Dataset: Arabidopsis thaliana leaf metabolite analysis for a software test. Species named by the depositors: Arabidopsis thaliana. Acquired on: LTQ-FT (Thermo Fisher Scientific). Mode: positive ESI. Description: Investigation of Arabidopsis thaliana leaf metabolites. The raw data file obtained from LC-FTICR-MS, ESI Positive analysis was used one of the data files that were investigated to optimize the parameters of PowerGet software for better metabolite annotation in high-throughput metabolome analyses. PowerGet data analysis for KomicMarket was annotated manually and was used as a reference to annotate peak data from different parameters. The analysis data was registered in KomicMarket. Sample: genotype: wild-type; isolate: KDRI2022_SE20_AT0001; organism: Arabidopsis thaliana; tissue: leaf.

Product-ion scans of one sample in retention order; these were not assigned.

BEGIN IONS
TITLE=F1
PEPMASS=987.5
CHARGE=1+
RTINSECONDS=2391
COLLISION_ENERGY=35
533.2 16
695.3 100
825.4 14
END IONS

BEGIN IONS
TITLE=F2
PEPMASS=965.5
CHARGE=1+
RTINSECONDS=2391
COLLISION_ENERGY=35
623.3 100
641.4 97
695.5 19
767.4 17
784.5 15
802.4 13
803.7 66
831.3 35
933.4 21
947.3 23
END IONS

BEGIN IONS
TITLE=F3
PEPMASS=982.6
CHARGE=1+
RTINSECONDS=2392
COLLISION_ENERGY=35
528.5 37
622.4 76
640.3 100
655.4 25
658.2 51
802.4 29
820.7 26
894.4 34
950.3 42
964.3 44
END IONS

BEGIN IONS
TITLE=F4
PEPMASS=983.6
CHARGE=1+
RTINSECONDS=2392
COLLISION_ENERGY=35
471.6 41
519.6 44
582.1 53
623.6 50
631.4 44
641.3 100
701.6 55
749.5 45
910.0 55
965.3 83
END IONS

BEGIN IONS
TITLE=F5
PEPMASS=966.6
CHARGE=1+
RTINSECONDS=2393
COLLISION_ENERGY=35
592.4 48
624.8 18
628.6 20
641.7 21
749.2 29
804.4 51
852.6 49
862.3 18
863.1 32
880.5 100
END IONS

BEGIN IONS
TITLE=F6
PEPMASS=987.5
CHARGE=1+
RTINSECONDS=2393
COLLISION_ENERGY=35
533.2 15
695.3 100
696.2 4
825.4 14
END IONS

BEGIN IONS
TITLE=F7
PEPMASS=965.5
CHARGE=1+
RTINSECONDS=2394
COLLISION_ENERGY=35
349.1 21
407.1 19
613.5 38
623.5 28
627.3 100
640.2 29
641.2 94
655.4 25
803.3 37
831.6 46
END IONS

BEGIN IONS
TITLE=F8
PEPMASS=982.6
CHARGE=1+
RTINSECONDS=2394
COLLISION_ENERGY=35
640.4 100
906.6 45
964.1 33
END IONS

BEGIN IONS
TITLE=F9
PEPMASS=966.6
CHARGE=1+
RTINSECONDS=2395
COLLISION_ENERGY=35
479.2 46
567.6 31
592.6 30
642.3 60
673.4 31
695.6 12
696.6 32
749.4 100
852.6 67
862.6 58
END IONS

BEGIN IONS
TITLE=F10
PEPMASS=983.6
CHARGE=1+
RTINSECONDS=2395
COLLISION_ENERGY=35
337.4 35
459.3 38
500.7 67
658.9 31
691.2 95
801.6 79
924.2 53
955.8 100
964.3 58
966.2 25
END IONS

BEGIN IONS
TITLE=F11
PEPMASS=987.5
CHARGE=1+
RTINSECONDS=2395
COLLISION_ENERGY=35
533.2 14
695.3 100
696.3 5
825.4 15
END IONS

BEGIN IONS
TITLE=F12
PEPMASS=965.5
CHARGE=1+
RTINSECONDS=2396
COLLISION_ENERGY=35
511.4 6
623.6 100
627.2 41
641.4 23
739.4 17
774.5 55
947.4 25
END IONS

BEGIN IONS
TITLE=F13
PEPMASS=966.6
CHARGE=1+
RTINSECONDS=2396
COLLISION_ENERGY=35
294.4 13
592.1 18
624.3 29
642.6 100
683.3 25
804.5 38
852.6 40
863.2 26
880.6 35
948.3 30
END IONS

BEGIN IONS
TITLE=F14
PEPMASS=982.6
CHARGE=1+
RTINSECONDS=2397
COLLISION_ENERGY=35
498.3 64
655.5 100
END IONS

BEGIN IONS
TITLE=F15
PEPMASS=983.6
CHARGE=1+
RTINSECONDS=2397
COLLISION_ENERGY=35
691.2 33
803.6 100
891.7 48
965.4 39
END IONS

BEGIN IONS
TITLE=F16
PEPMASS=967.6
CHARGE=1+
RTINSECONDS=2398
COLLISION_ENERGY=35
293.1 19
294.0 11
349.3 8
368.5 6
369.3 22
625.5 14
641.6 14
642.5 13
643.4 100
805.5 34
END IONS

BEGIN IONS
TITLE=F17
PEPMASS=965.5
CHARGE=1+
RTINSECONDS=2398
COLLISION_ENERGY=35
275.4 3
455.5 4
548.6 16
565.3 8
623.3 17
641.3 100
652.8 5
852.7 7
879.7 15
END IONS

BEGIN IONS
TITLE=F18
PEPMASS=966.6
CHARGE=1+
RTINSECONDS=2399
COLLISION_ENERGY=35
275.3 39
368.0 32
592.4 24
642.3 100
683.8 12
804.1 72
805.0 20
852.5 59
862.3 23
934.1 17
END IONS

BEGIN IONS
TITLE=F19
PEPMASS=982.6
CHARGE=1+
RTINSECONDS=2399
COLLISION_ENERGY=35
697.6 79
784.5 100
END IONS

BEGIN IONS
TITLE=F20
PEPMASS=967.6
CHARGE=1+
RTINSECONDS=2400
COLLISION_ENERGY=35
293.3 36
349.3 30
561.1 17
623.4 100
624.4 39
625.5 23
641.1 18
642.6 72
643.4 89
805.4 86
END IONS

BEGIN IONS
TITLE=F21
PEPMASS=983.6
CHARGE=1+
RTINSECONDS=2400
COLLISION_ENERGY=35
695.4 49
699.3 100
757.2 33
END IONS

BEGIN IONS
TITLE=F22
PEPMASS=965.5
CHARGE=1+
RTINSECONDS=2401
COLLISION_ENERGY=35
293.5 14
349.4 40
382.8 37
419.3 16
623.1 100
641.0 89
641.6 44
829.7 47
880.2 40
947.6 36
END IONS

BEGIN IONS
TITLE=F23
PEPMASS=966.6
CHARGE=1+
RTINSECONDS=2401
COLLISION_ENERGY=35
292.9 9
294.1 14
349.2 11
350.4 14
623.3 41
624.5 46
641.3 23
642.5 100
750.3 9
804.3 26
END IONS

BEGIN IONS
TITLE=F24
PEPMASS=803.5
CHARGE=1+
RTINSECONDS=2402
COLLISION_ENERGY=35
275.3 42
293.3 19
349.3 16
493.1 12
533.4 13
623.3 66
641.4 100
672.5 38
695.4 15
714.8 21
END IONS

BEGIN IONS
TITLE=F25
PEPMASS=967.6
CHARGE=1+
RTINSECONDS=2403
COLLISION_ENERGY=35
349.3 26
368.5 23
561.4 18
624.4 100
642.2 58
643.5 29
785.2 21
805.4 57
903.8 21
913.1 28
END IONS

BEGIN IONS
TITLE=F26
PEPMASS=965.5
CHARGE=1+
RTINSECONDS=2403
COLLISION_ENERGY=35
437.4 17
623.4 13
641.2 100
655.2 13
669.4 7
731.4 18
947.3 67
END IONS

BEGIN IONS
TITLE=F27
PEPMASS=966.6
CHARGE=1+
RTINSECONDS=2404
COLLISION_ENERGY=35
275.4 15
350.0 14
561.3 37
592.4 23
623.4 28
624.3 34
641.4 24
642.4 100
853.4 20
949.0 18
END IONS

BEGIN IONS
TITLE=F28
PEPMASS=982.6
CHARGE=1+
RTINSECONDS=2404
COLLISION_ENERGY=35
565.4 100
END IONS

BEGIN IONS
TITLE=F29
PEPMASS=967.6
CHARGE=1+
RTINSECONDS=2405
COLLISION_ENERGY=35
293.2 34
368.3 13
625.5 29
641.2 30
643.4 77
787.6 20
805.1 100
880.3 23
907.7 24
949.3 25
END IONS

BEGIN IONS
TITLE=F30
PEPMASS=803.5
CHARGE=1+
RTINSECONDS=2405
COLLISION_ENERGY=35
275.3 45
359.1 12
391.3 10
419.4 12
465.3 37
589.3 16
623.4 72
641.3 100
731.2 15
771.8 9
END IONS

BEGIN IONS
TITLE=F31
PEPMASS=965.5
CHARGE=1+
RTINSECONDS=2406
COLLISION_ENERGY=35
275.1 43
349.4 13
367.2 25
565.2 10
623.2 60
624.0 9
640.1 12
641.4 100
803.4 27
880.3 7
END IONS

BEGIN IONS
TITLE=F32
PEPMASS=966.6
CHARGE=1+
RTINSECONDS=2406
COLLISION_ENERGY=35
349.3 79
369.4 10
624.2 30
642.4 18
749.9 12
795.2 28
804.3 92
832.1 33
852.4 73
880.8 100
END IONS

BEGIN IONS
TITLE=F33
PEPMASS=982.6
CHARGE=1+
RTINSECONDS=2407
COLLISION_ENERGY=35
349.4 27
703.1 100
709.8 12
725.1 32
727.2 69
END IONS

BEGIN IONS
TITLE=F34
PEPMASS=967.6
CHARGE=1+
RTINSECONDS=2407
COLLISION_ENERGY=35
313.1 37
585.6 24
624.5 47
625.3 37
642.4 51
643.3 100
750.4 27
853.4 67
881.6 68
948.3 18
END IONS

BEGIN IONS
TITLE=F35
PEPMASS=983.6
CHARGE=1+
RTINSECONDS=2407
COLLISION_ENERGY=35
452.0 34
541.4 17
631.5 12
751.3 13
834.3 100
951.3 59
965.5 24
END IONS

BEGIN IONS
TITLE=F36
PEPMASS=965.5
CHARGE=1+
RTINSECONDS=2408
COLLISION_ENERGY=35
349.4 36
605.3 32
623.5 100
640.4 68
641.4 78
784.1 28
803.3 67
831.2 36
849.4 98
891.7 64
END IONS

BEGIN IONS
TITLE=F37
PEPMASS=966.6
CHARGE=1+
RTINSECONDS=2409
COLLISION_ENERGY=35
350.1 42
447.2 91
561.4 24
592.0 38
742.5 50
749.9 100
802.5 44
862.5 84
880.3 29
948.3 37
END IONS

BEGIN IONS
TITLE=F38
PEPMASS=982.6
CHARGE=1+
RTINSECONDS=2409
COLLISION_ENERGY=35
640.1 18
654.8 100
739.0 18
767.7 36
810.0 34
851.4 57
868.5 50
END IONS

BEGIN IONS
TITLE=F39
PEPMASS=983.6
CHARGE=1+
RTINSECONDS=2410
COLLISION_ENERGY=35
405.9 48
511.4 47
643.2 94
671.5 86
730.4 100
789.7 42
849.6 57
878.5 73
897.3 90
939.5 65
END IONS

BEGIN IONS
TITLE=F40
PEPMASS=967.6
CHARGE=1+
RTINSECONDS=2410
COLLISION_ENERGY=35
294.3 36
566.2 52
641.4 50
643.5 79
735.4 55
805.5 100
853.3 92
869.5 45
881.4 34
949.6 30
END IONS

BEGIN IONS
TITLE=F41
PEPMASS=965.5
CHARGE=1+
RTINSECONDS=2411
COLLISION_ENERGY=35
349.2 38
469.1 27
565.5 24
566.2 30
641.4 55
741.3 34
803.5 100
831.4 41
849.4 55
919.6 48
END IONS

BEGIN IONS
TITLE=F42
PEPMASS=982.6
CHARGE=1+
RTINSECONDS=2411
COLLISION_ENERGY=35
329.3 35
493.4 18
614.2 17
638.3 23
656.5 37
657.6 14
730.4 69
820.6 30
912.2 37
964.3 100
END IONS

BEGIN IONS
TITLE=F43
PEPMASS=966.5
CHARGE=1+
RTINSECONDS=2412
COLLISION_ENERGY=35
350.1 30
592.3 65
642.4 44
739.4 45
749.4 43
827.5 29
852.5 100
880.7 24
934.7 30
940.3 36
END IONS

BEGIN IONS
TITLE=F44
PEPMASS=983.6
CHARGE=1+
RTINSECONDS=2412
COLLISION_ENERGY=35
406.9 51
502.7 43
589.2 38
653.0 43
656.5 39
657.7 83
705.6 100
820.7 42
821.5 41
965.0 51
END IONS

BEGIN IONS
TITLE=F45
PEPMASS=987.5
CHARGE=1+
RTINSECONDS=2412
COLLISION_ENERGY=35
533.3 16
695.3 100
696.4 4
825.4 15
END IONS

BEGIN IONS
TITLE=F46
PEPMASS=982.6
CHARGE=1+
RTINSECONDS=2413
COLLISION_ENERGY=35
429.0 30
523.9 16
552.3 24
655.4 29
656.3 100
689.3 18
730.3 63
802.4 15
820.6 70
911.6 33
END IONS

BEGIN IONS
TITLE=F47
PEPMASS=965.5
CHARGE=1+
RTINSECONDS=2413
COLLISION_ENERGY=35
482.4 17
551.2 19
623.3 18
638.5 15
640.5 30
641.5 100
802.5 15
803.5 45
859.5 15
933.0 15
END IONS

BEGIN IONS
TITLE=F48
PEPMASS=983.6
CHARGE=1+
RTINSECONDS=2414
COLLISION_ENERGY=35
329.0 24
641.1 28
655.3 33
656.3 100
657.4 27
705.2 19
789.2 49
811.5 36
820.5 27
821.5 39
END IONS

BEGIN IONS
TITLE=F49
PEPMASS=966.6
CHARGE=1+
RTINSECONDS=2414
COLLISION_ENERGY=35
523.5 31
641.4 56
655.7 31
740.5 43
749.4 47
804.3 100
852.5 97
880.6 47
908.4 28
948.7 34
END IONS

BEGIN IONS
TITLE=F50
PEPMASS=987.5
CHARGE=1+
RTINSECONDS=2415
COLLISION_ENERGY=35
533.3 15
695.3 100
696.3 4
825.4 14
END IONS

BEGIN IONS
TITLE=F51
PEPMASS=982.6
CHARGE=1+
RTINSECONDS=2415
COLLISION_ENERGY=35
506.6 9
539.3 10
551.5 11
655.4 100
656.3 22
657.2 9
729.3 31
819.3 14
820.6 13
963.9 29
END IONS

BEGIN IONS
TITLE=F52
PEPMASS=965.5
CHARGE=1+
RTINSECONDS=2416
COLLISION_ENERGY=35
592.5 21
623.3 40
641.2 75
655.3 35
741.3 21
749.6 22
803.4 100
879.4 35
907.3 23
947.3 19
END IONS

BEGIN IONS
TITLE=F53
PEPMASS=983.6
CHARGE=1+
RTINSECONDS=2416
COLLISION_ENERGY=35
502.7 40
540.3 32
655.6 36
656.5 37
681.2 25
730.4 35
820.3 29
821.5 100
941.4 27
955.2 27
END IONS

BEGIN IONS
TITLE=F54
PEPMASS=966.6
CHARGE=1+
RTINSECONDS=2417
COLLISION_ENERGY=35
592.5 22
626.3 18
642.3 51
727.3 23
740.5 62
803.5 32
804.3 64
852.6 100
862.4 26
880.4 70
END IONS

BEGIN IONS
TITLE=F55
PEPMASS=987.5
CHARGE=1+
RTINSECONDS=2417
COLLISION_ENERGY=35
533.3 14
695.3 100
696.2 5
825.4 13
END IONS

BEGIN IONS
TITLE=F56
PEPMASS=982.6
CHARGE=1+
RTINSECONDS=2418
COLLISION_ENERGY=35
405.1 19
655.3 100
656.3 35
729.4 54
730.3 26
819.4 26
820.6 29
853.5 15
900.9 18
963.9 47
END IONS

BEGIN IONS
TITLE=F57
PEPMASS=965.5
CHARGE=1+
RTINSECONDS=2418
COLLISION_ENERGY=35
623.4 100
641.5 91
665.1 25
771.2 48
803.1 28
803.8 86
879.4 34
891.5 45
907.4 31
942.0 37
END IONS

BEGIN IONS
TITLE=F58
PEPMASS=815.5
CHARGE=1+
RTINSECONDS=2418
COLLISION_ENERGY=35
411.2 5
425.2 6
523.3 100
533.3 66
653.4 4
703.3 4
717.3 8
END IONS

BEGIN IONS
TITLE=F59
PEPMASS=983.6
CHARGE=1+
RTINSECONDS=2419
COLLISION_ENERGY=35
553.3 33
569.5 21
597.2 22
657.5 53
783.4 24
803.2 100
821.5 29
868.6 41
897.4 47
909.4 24
END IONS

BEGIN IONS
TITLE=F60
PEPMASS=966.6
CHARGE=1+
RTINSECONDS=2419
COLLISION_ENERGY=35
592.4 21
624.5 20
740.3 31
749.5 32
804.3 21
811.3 19
852.6 100
880.7 47
892.2 15
948.3 14
END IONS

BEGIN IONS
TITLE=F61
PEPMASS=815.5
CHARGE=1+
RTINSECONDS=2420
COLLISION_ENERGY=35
411.3 4
425.2 12
523.2 100
533.2 69
653.3 4
703.3 5
717.3 9
END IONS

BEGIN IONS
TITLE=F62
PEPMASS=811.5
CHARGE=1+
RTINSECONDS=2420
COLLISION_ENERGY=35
666.1 15
679.8 24
680.5 31
722.3 8
723.0 10
736.6 100
737.4 15
787.8 8
788.5 13
793.2 8
END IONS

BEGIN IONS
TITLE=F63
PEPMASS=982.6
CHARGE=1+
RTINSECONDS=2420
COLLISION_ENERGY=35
464.7 48
559.4 73
567.4 63
655.1 96
656.4 100
730.8 94
820.2 58
825.5 49
896.3 90
963.5 62
END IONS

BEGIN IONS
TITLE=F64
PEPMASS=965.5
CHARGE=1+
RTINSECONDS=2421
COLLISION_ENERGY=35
538.4 45
565.3 46
623.4 98
641.1 100
641.7 93
687.5 88
803.6 64
852.5 92
857.7 53
947.6 98
END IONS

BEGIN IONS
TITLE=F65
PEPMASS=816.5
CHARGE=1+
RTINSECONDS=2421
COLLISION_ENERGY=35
411.1 4
425.1 7
523.2 100
524.2 25
533.2 59
534.2 18
653.4 4
703.3 4
717.3 6
END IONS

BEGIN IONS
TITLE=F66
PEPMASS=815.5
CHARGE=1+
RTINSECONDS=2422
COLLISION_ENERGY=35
411.2 4
425.2 8
505.3 3
523.2 100
533.2 67
653.4 3
703.4 4
717.4 10
END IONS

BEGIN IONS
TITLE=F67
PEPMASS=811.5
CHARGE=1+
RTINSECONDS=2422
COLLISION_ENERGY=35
666.2 14
680.1 54
681.0 11
722.7 15
736.6 100
737.4 31
788.2 14
789.0 5
793.4 10
801.7 7
END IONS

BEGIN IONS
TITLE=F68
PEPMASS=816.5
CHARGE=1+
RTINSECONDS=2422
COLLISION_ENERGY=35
411.2 4
425.2 7
505.3 3
523.2 100
524.2 27
533.2 64
534.3 17
653.4 3
703.3 4
717.3 6
END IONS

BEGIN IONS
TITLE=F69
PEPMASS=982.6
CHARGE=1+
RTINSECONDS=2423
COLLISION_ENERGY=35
533.0 20
585.8 24
655.2 38
656.0 45
703.6 23
801.4 27
819.4 33
820.5 100
852.2 48
922.4 25
END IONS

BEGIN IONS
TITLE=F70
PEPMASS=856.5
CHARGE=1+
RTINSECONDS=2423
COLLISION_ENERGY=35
475.4 5
533.3 100
565.3 55
623.6 3
787.4 5
788.6 6
839.4 3
END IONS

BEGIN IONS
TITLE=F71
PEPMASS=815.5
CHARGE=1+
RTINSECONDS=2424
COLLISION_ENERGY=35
411.2 3
425.3 7
505.2 5
523.2 100
524.2 4
533.2 67
653.4 6
703.4 4
717.4 8
END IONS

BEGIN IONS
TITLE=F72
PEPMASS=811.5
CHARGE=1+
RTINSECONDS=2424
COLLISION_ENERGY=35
666.1 16
680.2 53
681.0 14
722.8 19
736.7 100
737.4 26
788.2 16
789.0 8
793.7 8
802.0 8
END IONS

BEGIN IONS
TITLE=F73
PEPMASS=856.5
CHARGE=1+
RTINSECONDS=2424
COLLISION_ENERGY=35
347.4 4
475.3 4
533.3 100
565.3 49
627.2 5
695.5 9
787.3 6
END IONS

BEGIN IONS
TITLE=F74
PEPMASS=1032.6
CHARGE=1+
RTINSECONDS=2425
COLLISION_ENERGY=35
533.4 22
565.6 10
579.2 28
582.5 4
615.5 4
679.4 5
695.4 74
727.4 4
741.2 100
871.3 36
END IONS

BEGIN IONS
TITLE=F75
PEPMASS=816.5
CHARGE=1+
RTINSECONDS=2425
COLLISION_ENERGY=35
411.2 4
425.2 8
505.2 10
523.3 100
524.3 25
533.3 64
534.2 17
551.2 4
653.4 4
717.3 7
END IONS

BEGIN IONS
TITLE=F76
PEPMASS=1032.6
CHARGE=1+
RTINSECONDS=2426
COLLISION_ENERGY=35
379.0 4
533.3 18
565.5 6
579.2 17
681.5 4
695.2 85
709.3 16
727.4 12
741.3 100
871.3 13
END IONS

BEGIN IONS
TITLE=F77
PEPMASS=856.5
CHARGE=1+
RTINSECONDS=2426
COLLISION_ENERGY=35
347.2 3
533.2 100
565.3 41
627.4 3
END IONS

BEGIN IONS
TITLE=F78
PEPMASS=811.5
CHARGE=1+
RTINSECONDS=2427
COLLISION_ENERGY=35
666.1 17
680.2 44
680.9 14
722.7 11
723.6 5
736.7 100
737.4 21
788.5 17
793.2 6
794.1 8
END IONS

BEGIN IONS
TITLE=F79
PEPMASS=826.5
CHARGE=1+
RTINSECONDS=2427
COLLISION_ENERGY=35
515.3 22
534.4 20
695.3 23
726.3 92
744.9 21
752.6 47
790.4 18
807.3 19
808.3 100
809.2 16
END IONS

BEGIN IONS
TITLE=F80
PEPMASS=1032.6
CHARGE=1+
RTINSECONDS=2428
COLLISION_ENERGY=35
533.2 49
579.3 30
659.0 13
695.3 65
709.5 16
723.4 32
741.3 100
837.6 18
871.6 32
934.2 15
END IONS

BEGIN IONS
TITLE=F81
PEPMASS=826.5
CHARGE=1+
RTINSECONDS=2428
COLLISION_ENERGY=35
321.2 18
501.3 19
533.3 25
695.6 23
726.4 65
752.1 27
752.9 18
807.6 21
808.4 100
810.5 19
END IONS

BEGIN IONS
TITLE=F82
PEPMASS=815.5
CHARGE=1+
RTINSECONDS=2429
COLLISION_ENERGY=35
411.1 3
425.2 6
505.2 72
523.2 100
533.2 60
551.2 39
653.4 8
703.3 3
717.4 8
745.4 5
END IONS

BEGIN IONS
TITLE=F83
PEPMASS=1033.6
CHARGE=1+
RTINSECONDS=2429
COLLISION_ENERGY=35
533.2 14
565.2 14
579.3 14
695.2 76
709.4 19
713.2 21
741.3 100
742.3 10
859.5 14
871.5 32
END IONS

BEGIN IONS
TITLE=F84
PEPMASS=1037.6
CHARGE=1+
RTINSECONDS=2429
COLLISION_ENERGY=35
551.3 14
565.4 10
643.3 6
713.3 100
727.3 92
875.4 23
953.5 4
967.4 5
END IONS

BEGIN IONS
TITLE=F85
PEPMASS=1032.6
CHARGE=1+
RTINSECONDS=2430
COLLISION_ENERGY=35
361.2 11
565.1 22
645.3 12
691.3 11
695.3 57
709.3 27
741.1 100
769.7 13
871.6 45
921.9 10
END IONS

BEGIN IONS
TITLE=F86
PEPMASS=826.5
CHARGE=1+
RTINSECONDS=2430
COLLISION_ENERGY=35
532.8 7
534.2 16
535.3 12
664.5 7
696.0 11
726.3 18
752.5 30
794.4 10
807.4 18
808.5 100
END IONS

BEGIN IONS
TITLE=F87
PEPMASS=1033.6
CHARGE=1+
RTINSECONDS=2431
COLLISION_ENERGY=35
533.3 11
565.4 14
579.2 13
695.3 100
709.3 21
713.3 17
723.3 9
741.4 75
859.5 19
871.6 12
END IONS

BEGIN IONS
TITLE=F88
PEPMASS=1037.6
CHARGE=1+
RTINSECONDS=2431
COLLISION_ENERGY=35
551.3 13
565.3 8
643.2 3
713.3 100
727.3 71
875.5 22
953.5 5
967.4 4
END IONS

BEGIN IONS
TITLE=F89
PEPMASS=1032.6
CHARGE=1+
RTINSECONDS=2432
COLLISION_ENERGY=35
405.1 28
533.4 30
551.2 33
695.3 100
709.4 33
713.1 72
741.3 32
871.5 60
895.8 32
1014.8 26
END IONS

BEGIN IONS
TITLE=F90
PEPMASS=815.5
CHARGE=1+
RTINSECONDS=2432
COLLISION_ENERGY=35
333.3 4
505.2 100
506.2 3
523.2 13
533.3 7
551.2 45
653.3 3
745.3 4
END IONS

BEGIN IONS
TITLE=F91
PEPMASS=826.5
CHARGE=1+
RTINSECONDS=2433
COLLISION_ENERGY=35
408.7 6
533.2 9
551.4 7
682.4 6
695.6 6
726.3 12
803.4 7
807.5 31
808.4 100
809.2 11
END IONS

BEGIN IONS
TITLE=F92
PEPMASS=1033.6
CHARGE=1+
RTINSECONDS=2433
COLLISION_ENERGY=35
533.2 29
551.2 9
565.1 22
579.2 14
695.4 100
709.3 30
713.3 19
741.4 77
859.5 28
871.4 22
END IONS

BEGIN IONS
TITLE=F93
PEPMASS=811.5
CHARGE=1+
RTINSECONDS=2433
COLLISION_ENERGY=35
666.5 11
679.8 17
680.5 45
722.9 18
727.7 4
736.7 100
737.4 20
788.3 19
793.7 9
801.7 6
END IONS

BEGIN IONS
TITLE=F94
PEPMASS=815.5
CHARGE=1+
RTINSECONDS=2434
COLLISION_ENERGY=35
505.2 100
523.2 7
533.3 4
551.3 45
653.4 3
END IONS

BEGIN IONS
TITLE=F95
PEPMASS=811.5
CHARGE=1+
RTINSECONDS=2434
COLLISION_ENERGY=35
666.4 15
680.2 50
680.9 10
722.7 12
736.8 100
737.4 21
788.4 24
793.2 6
794.0 6
802.0 8
END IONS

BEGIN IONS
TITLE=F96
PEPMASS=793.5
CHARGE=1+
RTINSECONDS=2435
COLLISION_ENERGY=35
349.6 31
378.1 21
481.2 29
595.4 47
613.3 33
663.4 41
681.5 36
734.3 29
743.8 29
775.3 100
END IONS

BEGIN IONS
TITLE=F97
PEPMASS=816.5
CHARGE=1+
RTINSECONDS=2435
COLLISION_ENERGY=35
505.2 100
506.2 25
523.2 4
551.3 43
552.3 12
END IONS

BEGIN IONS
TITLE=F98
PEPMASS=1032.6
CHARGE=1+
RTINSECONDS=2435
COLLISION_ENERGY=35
387.3 6
533.2 10
657.4 9
695.2 64
709.1 7
723.4 11
741.3 100
871.4 21
934.5 8
1014.4 13
END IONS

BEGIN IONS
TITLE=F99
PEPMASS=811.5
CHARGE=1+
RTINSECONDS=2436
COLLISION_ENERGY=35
666.1 17
680.1 51
680.9 13
722.6 12
736.6 100
737.5 27
787.8 7
788.4 14
793.6 7
801.7 7
END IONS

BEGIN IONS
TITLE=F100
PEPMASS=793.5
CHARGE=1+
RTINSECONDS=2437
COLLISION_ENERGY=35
321.5 57
332.4 76
441.9 81
483.3 79
523.4 56
530.2 71
567.2 54
579.8 57
640.9 100
679.6 84
END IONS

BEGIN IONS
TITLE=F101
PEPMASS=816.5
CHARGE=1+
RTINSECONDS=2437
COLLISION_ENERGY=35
505.2 100
506.2 45
523.3 4
551.2 44
552.2 21
END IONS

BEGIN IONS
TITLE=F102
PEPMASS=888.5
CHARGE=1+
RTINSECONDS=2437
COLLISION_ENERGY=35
507.4 26
533.2 28
579.4 24
605.3 25
659.2 64
689.3 29
691.2 100
813.4 43
853.2 26
870.4 20
END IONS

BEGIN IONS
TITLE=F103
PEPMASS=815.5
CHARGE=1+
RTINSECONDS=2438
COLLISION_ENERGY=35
505.2 100
523.3 4
551.2 45
745.3 3
END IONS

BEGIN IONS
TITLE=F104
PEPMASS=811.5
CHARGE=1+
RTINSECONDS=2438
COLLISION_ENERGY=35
665.8 5
666.5 8
680.1 55
681.0 11
722.7 11
736.6 100
737.4 25
788.1 19
793.6 14
801.6 6
END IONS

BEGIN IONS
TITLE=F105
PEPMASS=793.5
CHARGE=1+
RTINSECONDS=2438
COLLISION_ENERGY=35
349.3 54
417.1 68
465.3 51
483.3 48
497.4 90
567.5 76
622.3 100
631.4 52
668.6 82
673.3 55
END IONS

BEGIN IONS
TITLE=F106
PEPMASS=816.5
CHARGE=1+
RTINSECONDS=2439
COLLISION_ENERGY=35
505.2 100
506.2 28
523.2 5
533.2 3
551.3 42
552.3 12
745.3 3
END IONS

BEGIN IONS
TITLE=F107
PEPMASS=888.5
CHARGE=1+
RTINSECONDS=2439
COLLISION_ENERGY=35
475.3 17
507.3 33
533.3 22
627.2 16
641.4 22
643.2 20
659.4 66
691.3 100
813.5 18
853.1 28
END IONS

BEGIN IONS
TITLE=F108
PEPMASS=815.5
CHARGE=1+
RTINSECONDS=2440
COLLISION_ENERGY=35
505.2 100
523.3 6
533.2 4
551.3 41
745.3 4
END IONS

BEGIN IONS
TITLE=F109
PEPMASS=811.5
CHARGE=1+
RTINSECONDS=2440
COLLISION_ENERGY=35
666.1 15
680.1 48
681.0 7
722.6 12
736.6 100
737.4 22
788.1 18
788.9 6
793.5 9
801.9 10
END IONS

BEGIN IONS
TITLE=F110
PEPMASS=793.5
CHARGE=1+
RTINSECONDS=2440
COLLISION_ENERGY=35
247.2 23
396.5 43
467.6 23
493.5 42
551.2 21
567.2 100
613.2 49
663.0 28
681.6 37
743.7 38
END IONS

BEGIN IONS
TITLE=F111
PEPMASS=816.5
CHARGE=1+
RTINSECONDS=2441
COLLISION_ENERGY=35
505.2 100
506.2 25
523.3 8
533.3 4
551.2 44
552.3 12
745.3 4
END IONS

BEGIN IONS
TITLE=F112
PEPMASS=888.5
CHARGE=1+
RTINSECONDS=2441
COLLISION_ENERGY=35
357.3 40
534.4 45
579.3 63
605.4 73
619.3 41
648.3 55
689.3 71
691.4 100
853.2 45
870.5 52
END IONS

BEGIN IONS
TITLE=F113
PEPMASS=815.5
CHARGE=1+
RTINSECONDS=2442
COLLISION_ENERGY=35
505.2 100
506.2 3
523.3 10
533.3 5
551.2 41
745.4 5
END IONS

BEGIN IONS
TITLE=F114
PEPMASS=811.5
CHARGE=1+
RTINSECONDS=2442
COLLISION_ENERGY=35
666.1 13
680.1 46
680.9 16
722.7 10
727.9 6
736.7 100
737.5 26
788.1 14
789.0 7
793.5 10
END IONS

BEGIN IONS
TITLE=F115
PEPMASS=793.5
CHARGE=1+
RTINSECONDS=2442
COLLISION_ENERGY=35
349.2 30
416.4 36
551.2 31
552.4 28
569.4 35
613.2 100
631.4 46
663.4 30
695.5 27
707.4 56
END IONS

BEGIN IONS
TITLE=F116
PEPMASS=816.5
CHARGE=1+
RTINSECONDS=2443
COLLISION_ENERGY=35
505.2 100
506.2 32
523.2 10
533.2 6
551.3 42
552.2 16
745.4 4
END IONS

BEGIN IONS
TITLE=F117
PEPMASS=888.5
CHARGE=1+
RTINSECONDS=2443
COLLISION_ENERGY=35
507.3 22
533.4 72
534.2 28
551.3 21
605.2 31
659.3 54
689.3 25
691.2 100
813.4 33
829.6 27
END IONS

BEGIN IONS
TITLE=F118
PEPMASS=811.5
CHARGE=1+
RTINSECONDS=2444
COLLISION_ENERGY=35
666.4 9
680.2 47
680.9 15
722.8 13
728.0 8
736.4 32
737.0 100
737.9 6
788.4 28
794.1 7
END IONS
